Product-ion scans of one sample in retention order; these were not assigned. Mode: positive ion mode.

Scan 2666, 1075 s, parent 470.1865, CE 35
452.2450:24 424.0394:45 341.2136:23 337.9639:100 336.1143:14 335.0272:10 318.7065:9 295.0973:57 291.7990:19 266.0933:10 261.8629:91 261.0002:11 258.2328:14 246.0439:26 243.8447:9 226.1680:14 219.0631:18 165.1403:9

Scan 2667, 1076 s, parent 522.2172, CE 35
407.2668:2 396.9630:1 393.9479:12 393.2076:4 345.0599:2 331.3190:2 330.1617:2 315.3557:5 313.9929:3 272.3341:1 190.8483:2 183.0945:47 182.0340:100 166.0878:10 165.0943:13 147.9484:2

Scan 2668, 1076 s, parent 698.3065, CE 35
690.0278:100 679.8858:28 577.7869:42 569.4677:51 466.3334:43 442.9041:22

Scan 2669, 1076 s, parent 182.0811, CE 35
164.9691:100 136.0179:26

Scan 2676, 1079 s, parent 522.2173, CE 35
395.0900:5 362.2277:2 353.3304:1 344.0684:1 184.0996:2 183.1061:7 182.0863:100 165.9866:2 164.9901:17

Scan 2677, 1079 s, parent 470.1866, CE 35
454.3114:18 452.1850:23 451.4916:26 425.3071:16 423.9779:61 365.7481:54 340.8271:14 338.3878:44 337.7343:100 295.0690:23 292.1356:17 275.9639:18 262.0580:66 261.2166:37 258.9164:62 218.1651:45 209.1160:25 182.1006:36

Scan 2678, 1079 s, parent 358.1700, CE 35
342.9377:71 342.2340:19 341.3797:6 324.9446:100 324.0561:14 307.0217:12 306.3130:4 296.9382:6 296.1087:6 295.1873:4 289.0927:14 276.8085:7 271.1259:4 258.8182:6 198.0339:5 180.0709:7 162.8129:5 144.9164:5

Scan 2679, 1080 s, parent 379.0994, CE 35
361.2067:100 360.0251:23 359.2708:8 351.3030:22 343.1447:13 335.3312:9 333.2683:13 331.1006:10 318.7344:13 313.3804:27 305.1969:28 247.1385:63 223.1037:11 216.1195:10 205.1951:7 203.0219:20 201.0596:8 181.0405:33

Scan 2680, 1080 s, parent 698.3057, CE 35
684.0873:20 650.7724:58 616.1717:20 518.2038:100

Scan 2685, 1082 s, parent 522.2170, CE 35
393.1570:1 314.0900:4 182.0138:100 165.0747:16

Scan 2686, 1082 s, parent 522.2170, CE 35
395.1455:5 361.8119:2 344.1115:1 184.1372:2 183.0886:14 182.0312:100 166.0262:3 165.0312:14

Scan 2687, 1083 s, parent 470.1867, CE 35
454.3785:50 452.3541:84 451.6866:69 429.2216:12 424.0777:71 342.1701:14 340.8060:61 338.1471:100 323.0749:14 305.9757:21 294.9827:97 289.3101:13 262.2143:66 260.2685:13 258.7697:15 209.0360:13 162.9869:14 144.9939:23

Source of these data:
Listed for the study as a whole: Petroselinum crispum, blank sample
Acquired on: LTQ-FT (Thermo Fisher Scientific)
Sample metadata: tissue: root; organism: Petroselinum crispum; cultivar: Paramount; treatment: cultivation shelf grown, 34S labeled
Dataset: LC-MS analysis of parsley
Accession: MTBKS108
